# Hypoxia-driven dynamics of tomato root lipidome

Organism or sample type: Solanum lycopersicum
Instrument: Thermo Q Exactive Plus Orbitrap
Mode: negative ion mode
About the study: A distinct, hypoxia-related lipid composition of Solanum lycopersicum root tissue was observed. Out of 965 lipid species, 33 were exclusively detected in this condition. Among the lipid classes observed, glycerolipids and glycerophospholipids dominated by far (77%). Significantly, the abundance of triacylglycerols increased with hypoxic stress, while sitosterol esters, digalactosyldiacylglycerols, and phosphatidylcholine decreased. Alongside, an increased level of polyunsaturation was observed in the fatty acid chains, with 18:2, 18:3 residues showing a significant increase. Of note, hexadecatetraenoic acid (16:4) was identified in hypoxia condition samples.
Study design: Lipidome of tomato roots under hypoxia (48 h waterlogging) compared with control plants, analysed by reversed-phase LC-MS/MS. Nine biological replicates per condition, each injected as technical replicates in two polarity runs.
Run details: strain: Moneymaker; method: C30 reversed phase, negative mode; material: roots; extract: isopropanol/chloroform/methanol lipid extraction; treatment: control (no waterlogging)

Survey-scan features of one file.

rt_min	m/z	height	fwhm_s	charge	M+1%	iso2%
1.20	132.8989	1.6e5	10	-	-	-
1.20	169.8330	1.6e5	6	-	-	-
1.20	305.9696	1.3e5	6	-	-	-
1.20	171.8596	1.1e5	8	-	-	-
1.20	167.8361	8.6e4	6	-	-	-
1.20	118.9444	8.5e4	7	-	-	-
1.20	381.1532	8.1e4	11	-	-	-
1.23	179.8914	5.5e5	11	-	-	-
1.23	562.3149	3.5e5	37	-	-	-
1.23	394.1869	3.3e5	8	1	22	-
1.23	314.7660	3.3e5	6	-	-	-
1.23	312.7690	3.0e5	8	-	-	-
1.23	170.8323	2.8e5	11	-	-	-
1.23	430.1636	2.7e5	6	-	-	-
1.23	554.1699	2.3e5	6	1	31	-
1.23	259.8161	2.2e5	6	-	-	-
1.23	168.8352	2.1e5	10	-	-	-
1.23	181.8884	2.0e5	11	-	-	-
1.23	209.8332	1.9e5	6	-	-	-
1.23	169.8625	1.6e5	8	-	-	-
1.23	239.0670	1.6e5	16	-	-	-
1.23	112.9883	1.3e5	133	-	-	-
1.23	217.8650	1.2e5	8	-	-	-
1.23	443.8229	1.0e5	8	-	-	-
1.23	157.8617	8.3e4	6	-	-	-
1.23	234.8196	8.3e4	10	-	-	-
1.23	190.8586	7.9e4	10	-	-	-
1.23	180.8914	7.5e4	8	-	-	-
1.23	297.7330	7.2e4	7	-	-	-
1.23	329.8459	6.6e4	8	-	-	-
1.23	135.9012	6.4e4	10	-	-	-
1.25	163.8963	4.0e5	10	-	-	-
1.25	293.8697	2.9e5	11	1	20	34
1.25	215.8679	1.9e5	8	-	-	-
1.25	277.8746	1.8e5	11	-	-	-
1.25	172.8291	1.3e5	10	-	-	-
1.25	173.8681	1.2e5	8	-	-	-
1.25	165.8934	1.1e5	10	-	-	-
1.25	189.9306	8.4e4	25	-	-	-
1.25	279.8719	7.6e4	6	-	-	-
1.25	237.1493	7.6e4	11	-	-	-
1.25	322.7979	7.5e4	8	-	-	-
1.31	100.9245	4.3e5	23	-	-	-
1.33	163.0238	1.7e5	22	-	-	-
1.33	115.9150	8.7e4	12	-	-	-
1.36	173.9253	5.6e5	14	1	3	3
1.36	421.2267	1.4e5	12	1	27	-
1.36	144.9161	1.2e5	14	-	-	-
1.36	115.8786	1.0e5	20	-	-	-
1.36	287.9035	8.8e4	14	-	-	-
1.36	143.9357	6.9e4	204	-	-	-
1.39	315.2540	7.2e4	29	-	-	-
1.41	353.2003	9.5e4	8	-	-	-
1.41	241.9134	8.7e4	12	-	-	-
1.44	101.9400	3.9e5	20	-	-	-
1.44	146.9222	1.9e5	30	-	-	-
1.44	417.8757	1.9e5	22	1	36	-
1.44	429.2316	7.6e4	9	-	-	-
1.44	286.0515	7.4e4	14	-	-	-
1.46	350.0464	1.9e5	17	-	-	-
1.46	258.0566	1.0e5	17	-	-	-
1.46	148.9378	1.0e5	38	-	-	-
1.46	191.9243	6.9e4	131	-	-	-
1.49	257.0486	4.0e5	19	1	13	-
1.49	305.0487	8.8e4	12	-	-	-
1.51	117.9177	5.0e5	25	-	-	-
1.51	131.9144	4.9e5	35	-	-	-
1.51	235.9258	2.8e5	29	-	-	-
1.51	148.9177	1.8e5	319	-	-	-
1.51	113.0234	1.0e5	9	-	-	-
1.54	440.1925	5.2e5	11	1	27	-
1.54	394.1869	2.3e5	11	1	23	-
1.54	293.2124	8.2e4	15	-	-	-
1.54	116.9314	7.7e4	43	-	-	-
1.54	277.1447	7.0e4	21	-	-	-
1.54	274.8958	6.9e4	23	-	-	-
1.54	348.2393	6.7e4	12	-	-	-
1.57	325.1842	5.4e5	17	1	19	-
1.57	171.1017	3.1e5	21	-	-	-
1.57	473.2577	2.3e5	10	-	-	-
1.57	423.2754	2.3e5	8	1	24	-
1.57	147.9200	1.9e5	105	-	-	-
1.57	102.9305	1.7e5	21	-	-	-
1.57	194.9291	1.1e5	350	-	-	-
1.57	158.9897	9.2e4	34	-	-	-
1.57	116.9237	8.9e4	18	-	-	-
1.57	217.1076	8.7e4	9	-	-	-
1.57	469.2809	8.6e4	9	-	-	-
1.57	215.8454	8.5e4	67	-	-	-
1.57	225.8968	6.4e4	13	-	-	-
1.59	144.9165	1.4e5	27	-	-	-
1.59	144.8658	1.2e5	20	-	-	-
1.59	115.9151	1.2e5	21	-	-	-
1.59	112.9454	1.1e5	20	-	-	-
1.59	249.1495	8.6e4	6	-	-	-
1.62	116.8862	7.0e4	29	-	-	-
1.64	132.9146	7.2e4	92	-	-	-
1.66	474.2624	4.2e5	23	1	26	-
1.66	316.0619	2.6e5	20	1	15	-
1.66	134.9205	1.9e5	34	-	-	-
1.66	101.9227	1.8e5	47	-	-	-
1.66	144.9282	1.4e5	91	-	-	-
1.66	291.1603	1.4e5	26	1	22	-
1.66	160.9782	1.2e5	26	-	-	-
1.66	113.0236	1.1e5	24	-	-	-
1.66	563.3183	1.0e5	21	-	-	-
1.66	128.9272	9.0e4	49	-	-	-
1.66	158.9672	7.6e4	20	-	-	-
1.69	101.9323	5.3e5	45	1	9	-
1.69	233.1543	5.1e5	26	1	16	-
1.69	130.9277	3.6e5	39	-	-	-
1.69	517.2838	2.8e5	11	1	30	-
1.69	271.0644	1.6e5	20	-	-	-
1.69	351.0905	1.4e5	22	1	26	-
1.69	309.1743	1.4e5	16	-	-	-
1.71	293.1958	1.3e5	22	1	17	-
1.71	146.9376	8.8e4	71	-	-	-
1.71	135.8936	6.3e4	32	-	-	-
1.73	115.8790	1.4e5	20	-	-	-
1.73	115.9588	1.1e5	14	-	-	-
1.73	295.2277	1.1e5	29	-	-	-
1.73	158.9678	6.8e4	10	-	-	-
1.73	158.9097	6.3e4	24	-	-	-
1.76	114.9327	5.3e5	143	-	-	-
1.76	160.9173	4.5e5	24	-	-	-
1.76	115.9152	1.3e5	34	-	-	-
1.76	161.9175	6.5e4	24	-	-	-
1.77	156.9799	5.5e5	27	1	5	11
1.77	146.9206	4.9e5	74	-	-	-
1.77	160.9727	3.2e5	27	-	-	-
1.77	561.3102	2.5e5	9	-	-	-
1.77	134.9205	2.0e5	27	-	-	-
1.77	113.0228	1.2e5	22	-	-	-
1.77	297.1707	1.1e5	23	-	-	-
1.77	191.9188	1.1e5	226	-	-	-
1.77	134.9264	7.5e4	52	-	-	-
1.77	389.2697	6.8e4	12	1	36	-
1.77	102.9401	6.4e4	79	-	-	-
1.79	221.1542	2.3e5	21	1	22	-
1.79	605.3365	1.8e5	12	1	38	-
1.79	115.9599	1.2e5	18	-	-	-
1.79	112.9460	8.1e4	27	-	-	-
1.79	353.2003	8.0e4	14	1	24	-
1.79	116.9684	6.6e4	27	-	-	-
1.81	115.9227	1.2e5	34	-	-	-
1.83	144.8651	1.2e5	9	-	-	-
1.83	144.9270	1.1e5	47	-	-	-
1.83	112.9448	9.5e4	9	-	-	-
1.85	190.9203	3.6e5	278	-	-	-
1.85	145.9255	2.3e5	293	-	-	-
1.85	187.9258	2.0e5	169	-	-	-
1.87	101.9400	4.3e5	30	-	-	-
1.87	507.2726	7.1e4	14	-	-	-
1.87	650.3662	6.6e4	11	-	-	-
2.04	306.2190	2.3e5	40	-	-	-
2.04	526.3149	1.7e5	34	1	30	-
2.04	129.9351	7.0e4	86	-	-	-
2.09	478.2841	7.4e4	27	-	-	-
2.10	131.9143	4.6e5	10	-	-	-
2.10	121.0281	2.9e5	39	-	-	-
2.11	174.9253	1.3e5	99	-	-	-
2.12	438.2626	1.9e5	25	-	-	-
2.14	115.9151	1.1e5	42	-	-	-
2.16	250.1447	2.1e5	23	-	-	-
2.16	115.9601	9.8e4	11	-	-	-
2.17	190.9275	2.8e5	97	-	-	-
2.17	171.9308	6.2e4	98	-	-	-
2.18	130.9277	2.4e5	17	-	-	-
2.23	571.2889	1.5e5	18	1	39	-
2.23	144.8665	9.6e4	6	-	-	-
2.24	100.9245	5.0e5	15	-	-	-
2.24	163.8963	1.7e5	65	-	-	-
2.24	144.9165	1.2e5	22	-	-	-
2.24	144.9798	8.4e4	15	-	-	-
2.26	101.9323	3.9e5	81	-	-	-
2.26	101.9400	3.7e5	43	-	-	-
2.26	383.1865	2.3e5	31	1	28	-
2.26	213.9181	2.1e5	61	-	-	-
2.26	241.9133	1.9e5	55	-	-	-
2.26	146.9302	1.5e5	211	1	13	-
2.26	258.9084	7.4e4	39	-	-	-
2.30	131.9143	4.1e5	4	-	-	-
2.35	693.3891	1.1e5	17	1	43	-
2.35	115.8789	9.5e4	31	-	-	-
2.36	649.3630	1.3e5	21	1	36	10
2.36	144.8651	8.8e4	16	-	-	-
2.40	144.8669	8.0e4	10	-	-	-
2.43	122.0234	9.4e4	46	-	-	-
2.44	737.4153	7.4e4	17	-	-	-
2.45	319.2312	5.5e5	24	1	18	-
2.45	113.0227	1.0e5	10	-	-	-
2.47	483.2729	1.5e5	25	1	32	-
2.47	287.9036	1.1e5	104	-	-	-
2.47	144.9173	9.0e4	9	-	-	-
2.47	112.9804	8.8e4	33	-	-	-
2.47	146.9375	7.1e4	16	-	-	-
2.47	781.4417	6.5e4	13	1	41	-
2.52	113.0239	7.4e4	12	-	-	-
2.54	339.1999	1.8e5	42	1	21	-
2.55	206.9721	1.0e5	57	-	-	-
2.56	146.9222	2.3e5	58	-	-	-
2.57	144.9167	1.1e5	30	-	-	-
2.57	112.9804	9.3e4	14	-	-	-
2.59	131.9143	4.0e5	4	-	-	-
2.59	344.0933	1.6e5	21	1	23	-
2.59	112.9460	7.7e4	4	-	-	-
2.60	112.9450	8.4e4	32	-	-	-
2.61	342.8549	1.8e5	144	-	-	-
2.62	585.3046	6.8e4	22	-	-	-
2.63	226.9780	2.2e5	44	-	-	-
2.63	341.8572	1.4e5	200	-	-	-
2.63	148.9379	9.0e4	20	-	-	-
2.69	121.0281	1.6e5	7	-	-	-
2.69	112.9799	6.7e4	6	-	-	-
2.71	190.9274	2.3e5	113	-	-	-
2.71	113.0228	1.0e5	11	-	-	-
2.71	144.9779	8.3e4	12	-	-	-
2.74	293.1759	2.8e5	81	-	-	-
2.74	115.9152	9.6e4	21	-	-	-
2.74	151.9878	8.7e4	216	-	-	-
2.74	112.9805	8.7e4	17	-	-	-
2.79	146.9375	9.1e4	90	-	-	-
2.80	100.9245	4.6e5	19	-	-	-
2.80	113.9875	3.0e5	20	-	-	-
2.80	144.9166	1.1e5	14	-	-	-
2.82	112.9455	8.8e4	10	-	-	-
2.82	131.9143	4.5e5	9	-	-	-
2.82	144.8654	1.0e5	8	-	-	-
2.83	115.9157	8.5e4	5	-	-	-
2.83	116.9237	6.4e4	5	-	-	-
2.84	115.9151	9.7e4	20	-	-	-
2.85	115.9598	9.1e4	8	-	-	-
2.86	113.0229	1.0e5	6	-	-	-
2.88	144.9173	9.8e4	5	-	-	-
2.91	100.9245	4.8e5	4	-	-	-
2.92	147.9200	1.5e5	18	-	-	-
2.94	117.9177	4.3e5	10	1	4	-
2.94	572.3840	7.9e4	30	-	-	-
2.95	444.1246	3.0e5	10	1	25	-
2.95	130.9277	2.3e5	45	-	-	-
2.95	196.9211	1.4e5	284	-	-	-
2.95	497.2884	1.1e5	8	1	24	-
2.95	144.8662	1.0e5	11	-	-	-
2.95	115.8787	9.9e4	7	-	-	-
2.95	566.3463	9.3e4	31	-	-	-
2.95	112.9803	7.8e4	20	-	-	-
2.95	112.9807	7.5e4	4	-	-	-
2.97	144.9165	1.2e5	20	-	-	-
2.97	428.1295	7.4e4	10	-	-	-
3.00	121.0281	1.6e5	53	-	-	-
3.00	115.9603	1.1e5	8	-	-	-
3.00	144.9786	1.1e5	27	-	-	-
3.02	112.9808	6.8e4	9	-	-	-
3.02	112.9462	6.3e4	13	-	-	-
3.05	115.9152	1.0e5	16	-	-	-
3.05	115.8789	9.5e4	8	-	-	-
3.06	144.9165	1.3e5	16	-	-	-
3.07	113.0233	9.5e4	10	-	-	-
3.09	117.9349	5.8e5	16	-	-	-
3.09	101.9400	3.7e5	61	-	-	-
3.09	295.2278	7.2e4	14	-	-	-
3.10	321.2105	5.7e5	11	-	-	-
3.10	100.9245	5.0e5	10	-	-	-
3.10	484.3315	1.6e5	26	-	-	-
3.10	821.4179	1.4e5	17	1	56	-
3.14	322.2139	1.0e5	12	-	-	-
3.17	131.9143	4.6e5	8	-	-	-
3.17	163.9208	8.7e4	88	-	-	-
3.18	386.1973	7.5e4	12	-	-	-
3.18	409.2361	7.0e4	39	-	-	-
3.20	116.9236	7.9e4	9	-	-	-
3.22	144.9169	1.1e5	16	-	-	-
3.22	115.9154	9.6e4	15	-	-	-
3.22	340.8595	6.7e4	152	-	-	-
3.24	144.8658	1.0e5	13	-	-	-
3.24	115.8790	9.6e4	15	-	-	-
3.24	119.9306	7.4e4	45	-	-	-
3.24	580.3618	6.3e4	12	1	52	-
3.25	100.9245	5.0e5	9	-	-	-
3.25	117.9177	4.6e5	18	-	-	-
3.25	130.9277	2.6e5	30	-	-	-
3.25	146.9221	2.5e5	31	-	-	-
3.25	144.9164	1.3e5	23	-	-	-
3.25	115.9154	1.1e5	10	-	-	-
3.26	148.9378	9.4e4	63	-	-	-
3.30	131.9143	4.7e5	11	-	-	-
3.31	117.9349	5.6e5	15	-	-	-
3.31	115.9589	8.3e4	5	-	-	-
3.34	115.9152	8.9e4	8	-	-	-
3.36	147.9200	1.9e5	72	-	-	-
3.37	144.9790	9.0e4	7	1	16	-
3.39	115.9151	9.8e4	10	-	-	-
3.42	115.9597	8.9e4	10	-	-	-
3.42	113.0231	8.0e4	18	-	-	-
3.44	305.8961	7.6e4	59	-	-	-
3.44	112.9803	6.7e4	13	-	-	-
3.46	144.9167	1.3e5	35	-	-	-
3.46	115.9158	1.0e5	7	-	-	-
3.46	116.9237	6.5e4	25	-	-	-
3.52	131.9143	4.7e5	8	-	-	-
3.52	144.8644	7.6e4	10	-	-	-
3.53	193.9305	7.0e4	26	-	-	-
3.55	100.9245	4.9e5	6	-	-	-
3.55	101.9323	3.8e5	39	-	-	-
3.55	136.8904	2.0e5	51	-	-	-
3.61	131.9143	4.4e5	7	-	-	-
3.61	144.9790	9.8e4	11	-	-	-
3.61	115.9599	9.5e4	11	-	-	-
3.62	134.8935	4.4e5	2	-	-	-
3.62	115.9151	1.0e5	19	-	-	-
3.64	100.9245	4.7e5	3	-	-	-
3.64	146.9221	2.1e5	10	-	-	-
3.64	117.9238	1.6e5	18	-	-	-
3.64	835.4335	1.6e5	13	-	-	-
3.64	144.8656	1.1e5	10	-	-	-
3.68	113.0228	8.5e4	4	-	-	-
3.68	836.4366	6.5e4	17	-	-	-
3.69	100.9245	4.9e5	12	-	-	-
3.69	304.8984	2.8e5	132	-	-	-
3.69	130.9277	2.7e5	49	-	-	-
3.69	118.9313	8.3e4	83	-	-	-
3.69	115.8780	8.1e4	22	-	-	-
3.69	132.9146	6.4e4	67	-	-	-
3.74	115.8792	1.1e5	4	-	-	-
3.76	117.9177	4.6e5	28	-	-	-
3.77	101.9399	3.1e5	32	-	-	-
3.77	115.9590	9.8e4	7	-	-	-
3.77	197.8558	9.2e4	101	-	-	-
3.79	128.9271	8.2e4	6	-	-	-
3.80	422.1402	2.0e5	12	-	-	-
3.84	144.9795	9.0e4	2	-	-	-
3.85	117.9177	4.0e5	5	-	-	-
3.85	271.2279	1.7e5	26	1	25	-
3.86	144.9164	1.3e5	24	-	-	-
3.86	115.9152	1.3e5	18	-	-	-
3.86	115.9599	9.8e4	4	-	-	-
3.86	112.9801	6.2e4	15	-	-	-
3.88	113.0228	8.1e4	6	-	-	-
3.91	144.8651	1.0e5	12	-	-	-
3.95	200.8508	1.8e5	182	-	-	-
3.96	134.8934	4.8e5	13	-	-	-
3.96	100.9245	4.8e5	12	-	-	-
3.96	737.3968	2.0e5	13	1	43	-
3.96	301.9039	1.3e5	128	-	-	-
3.96	228.8533	6.3e4	88	-	-	-
3.98	117.9177	4.3e5	6	-	-	-
3.98	115.8797	9.6e4	4	-	-	-
3.98	144.9800	7.5e4	5	-	-	-
4.01	115.8784	1.0e5	12	-	-	-
4.05	115.9601	1.0e5	10	-	-	-
4.05	193.9305	7.5e4	23	-	-	-
4.06	101.9323	3.9e5	27	-	-	-
4.06	146.9222	1.9e5	10	-	-	-
4.06	144.8668	9.6e4	3	-	-	-
4.06	148.9378	8.3e4	33	-	-	-
4.06	128.9272	7.0e4	31	-	-	-
4.07	418.8761	1.0e5	110	-	-	-
4.08	117.9177	4.6e5	13	-	-	-
4.08	116.9237	6.6e4	26	-	-	-
4.09	115.9150	1.1e5	16	-	-	-
4.09	144.9783	1.0e5	7	-	-	-
4.09	115.9593	9.8e4	6	-	-	-
4.09	327.1269	8.9e4	9	-	-	-
4.10	372.1245	2.2e5	14	1	24	-
4.11	115.9156	9.6e4	18	-	-	-
4.19	144.8660	1.1e5	10	-	-	-
4.19	115.8791	1.0e5	8	-	-	-
4.20	100.9245	4.5e5	7	-	-	-
4.20	144.9169	1.2e5	26	-	-	-
4.20	115.9152	1.1e5	9	-	-	-
4.23	131.9143	4.2e5	6	-	-	-
4.23	117.9177	4.1e5	9	-	-	-
4.24	134.8934	4.6e5	9	-	-	-
4.25	115.9600	9.3e4	8	-	-	-
4.25	113.0228	8.7e4	2	-	-	-
4.30	568.3618	8.5e4	17	1	38	-
4.35	115.8796	9.0e4	3	-	-	-
4.36	100.9245	4.4e5	6	-	-	-
4.36	146.9221	1.9e5	5	-	-	-
4.38	371.8857	1.1e5	47	-	-	-
4.38	115.9587	7.5e4	6	-	-	-
4.38	144.9173	1.1e5	9	1	13	-
4.38	115.9157	1.0e5	3	-	-	-
4.38	116.9236	7.0e4	18	-	-	-
4.41	144.8649	9.4e4	6	-	-	-
4.43	100.9245	4.8e5	6	-	-	-
4.44	115.9151	1.2e5	23	-	-	-
4.45	112.9800	6.8e4	3	-	-	-
4.46	293.8697	1.4e5	95	-	-	-
4.49	100.9245	4.2e5	3	-	-	-
4.49	115.8785	9.5e4	4	-	-	-
4.49	289.8464	6.9e4	61	-	-	-
4.51	480.3094	1.4e5	12	1	24	-
4.55	117.9177	4.5e5	16	-	-	-
4.55	100.9245	4.4e5	5	-	-	-
4.55	101.9399	3.2e5	24	-	-	-
4.55	144.8670	8.0e4	6	-	-	-
4.55	112.9461	6.8e4	9	-	-	-
4.56	131.9143	4.5e5	3	-	-	-
4.56	130.9277	2.7e5	19	-	-	-
